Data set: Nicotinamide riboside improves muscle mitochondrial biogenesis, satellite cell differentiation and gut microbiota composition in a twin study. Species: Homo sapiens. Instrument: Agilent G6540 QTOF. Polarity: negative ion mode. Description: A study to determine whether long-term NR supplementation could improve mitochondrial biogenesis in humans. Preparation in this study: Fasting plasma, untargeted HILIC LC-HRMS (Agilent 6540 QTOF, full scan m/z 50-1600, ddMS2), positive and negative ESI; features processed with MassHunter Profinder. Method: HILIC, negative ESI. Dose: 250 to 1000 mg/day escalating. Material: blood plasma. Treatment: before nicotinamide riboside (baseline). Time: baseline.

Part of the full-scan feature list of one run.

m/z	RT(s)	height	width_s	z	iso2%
851.005	711	1.2e3	20	-	-
889.012	711	1.1e3	6	-	-
222.997	711	1.0e3	6	-	-
476.992	712	1.7e3	40	-	-
818.998	712	1.3e3	15	-	-
252.988	712	1.3e3	4	-	-
1025.006	712	1.1e3	57	-	-
236.980	712	1.1e3	6	-	-
292.988	713	1.7e3	21	-	-
622.997	713	1.7e3	81	-	-
366.996	713	1.4e3	6	-	-
278.989	713	1.4e3	13	-	-
801.003	713	1.4e3	37	-	-
304.998	713	1.3e3	6	-	-
979.006	713	1.0e3	39	-	-
274.992	714	1.7e3	6	-	-
738.999	714	1.6e3	63	-	-
727.005	714	1.3e3	4	-	-
720.995	715	1.3e3	9	-	-
236.986	715	1.3e3	10	-	-
328.991	715	1.3e3	6	-	-
212.993	715	1.2e3	6	-	-
270.993	715	1.0e3	6	-	-
741.001	715	1.7e3	27	-	-
316.991	715	1.7e3	29	-	-
602.995	715	1.7e3	58	-	-
706.993	715	1.5e3	7	-	-
815.000	715	1.4e3	22	-	-
272.994	715	1.3e3	32	-	-
778.994	715	1.3e3	6	-	-
310.994	716	1.4e3	31	-	-
799.002	716	1.4e3	61	-	-
735.001	716	1.4e3	35	-	-
286.983	717	1.5e3	6	-	-
953.017	717	1.0e3	4	-	-
414.992	718	1.7e3	5	-	-
280.986	718	1.4e3	3	-	-
364.993	718	1.7e3	49	-	-
708.998	718	1.6e3	7	-	-
733.001	718	1.6e3	30	-	-
687.001	718	1.5e3	21	-	-
991.007	718	1.2e3	32	-	-
248.997	718	1.1e3	9	-	-
753.001	719	1.6e3	86	-	-
591.000	719	1.5e3	4	-	-
801.000	719	1.5e3	13	-	-
494.989	719	1.5e3	4	-	-
758.999	719	1.4e3	13	-	-
855.003	719	1.2e3	32	-	-
246.989	719	1.2e3	4	-	-
919.006	719	1.2e3	52	-	-
398.999	720	1.5e3	4	-	-
316.994	720	1.5e3	4	-	-
290.997	720	1.2e3	6	-	-
883.004	720	1.2e3	62	-	-
94.995	720	1.2e3	28	-	-
380.996	721	1.6e3	8	-	-
288.995	721	1.4e3	27	-	-
779.000	721	1.4e3	8	-	-
624.994	721	1.3e3	17	-	-
254.993	721	1.1e3	6	-	-
672.994	721	1.7e3	14	-	-
780.997	721	1.2e3	9	-	-
963.005	721	1.1e3	27	-	-
226.994	722	1.7e3	12	-	-
474.997	722	1.6e3	6	-	-
670.995	722	1.4e3	9	-	-
943.003	722	1.2e3	24	-	-
280.995	722	1.4e3	7	-	-
831.007	722	1.1e3	9	-	-
660.999	723	1.7e3	63	-	-
761.000	723	1.7e3	81	-	-
685.000	723	1.6e3	24	-	-
844.998	723	1.6e3	6	-	-
320.992	723	1.4e3	19	-	-
735.003	724	1.5e3	16	-	-
574.991	724	1.3e3	6	-	-
958.995	724	1.1e3	5	-	-
897.009	724	1.1e3	11	-	-
713.006	724	1.4e3	9	-	-
1009.008	724	1.1e3	70	-	-
895.000	725	1.3e3	42	-	-
1079.011	725	1.1e3	14	-	-
691.007	725	1.0e3	6	-	-
484.999	726	1.6e3	4	-	-
222.999	726	1.4e3	25	-	-
278.991	726	1.2e3	9	-	-
759.007	726	1.2e3	7	-	-
971.005	726	1.0e3	29	-	-
258.998	726	1.5e3	36	-	-
274.990	726	1.5e3	15	-	-
787.003	727	1.4e3	19	-	-
328.995	727	1.3e3	13	-	-
796.995	727	1.3e3	6	-	-
903.000	727	1.2e3	6	-	-
304.993	727	1.6e3	34	-	-
722.999	727	1.6e3	56	-	-
468.996	728	1.7e3	13	-	-
360.994	728	1.6e3	20	-	-
246.994	728	1.3e3	7	-	-
200.998	728	1.0e3	9	-	-
628.999	729	1.7e3	34	-	-
666.999	729	1.6e3	21	-	-
740.997	729	1.4e3	8	-	-
981.008	729	1.1e3	21	-	-
932.997	729	1.0e3	13	-	-
853.005	729	1.4e3	37	-	-
236.981	729	1.3e3	12	-	-
248.999	729	1.0e3	10	-	-
821.002	730	1.6e3	31	-	-
672.993	730	1.6e3	8	-	-
837.003	730	1.4e3	33	-	-
915.006	730	1.3e3	90	-	-
959.005	730	1.2e3	89	-	-
1027.001	730	1.0e3	4	-	-
719.000	731	1.7e3	86	-	-
733.009	731	1.6e3	8	-	-
708.997	732	1.4e3	10	-	-
869.003	732	1.2e3	61	-	-
224.995	732	1.1e3	18	-	-
648.996	733	1.6e3	7	-	-
272.997	733	1.2e3	17	-	-
256.986	733	1.7e3	6	-	-
827.001	733	1.5e3	46	-	-
254.990	733	1.4e3	27	-	-
608.992	733	1.4e3	6	-	-
702.993	733	1.3e3	7	-	-
989.011	734	1.0e3	13	-	-
478.990	735	1.5e3	4	-	-
801.008	735	1.2e3	7	-	-
484.997	735	1.6e3	13	-	-
945.011	735	1.1e3	4	-	-
1035.001	737	1.0e3	26	-	-
721.007	737	1.7e3	15	-	-
208.987	737	1.1e3	4	-	-
720.994	738	1.3e3	8	-	-
286.987	738	1.5e3	21	-	-
250.993	738	1.5e3	34	-	-
260.995	738	1.1e3	28	-	-
334.986	739	1.6e3	4	-	-
809.003	739	1.5e3	26	-	-
236.980	739	1.4e3	7	-	-
462.998	740	1.7e3	7	-	-
983.005	740	1.1e3	89	-	-
280.989	740	1.6e3	8	-	-
360.991	741	1.5e3	6	-	-
626.994	741	1.3e3	10	-	-
648.993	741	1.5e3	6	-	-
890.998	742	1.1e3	10	-	-
230.987	743	1.5e3	17	-	-
873.012	743	1.1e3	5	-	-
557.002	743	1.5e3	4	-	-
790.997	743	1.2e3	10	-	-
1099.015	744	1.1e3	6	-	-
444.994	744	1.7e3	10	-	-
498.993	744	1.5e3	4	-	-
757.006	744	1.2e3	6	-	-
289.000	745	1.7e3	6	-	-
302.992	746	1.6e3	9	-	-
280.986	748	1.4e3	4	-	-
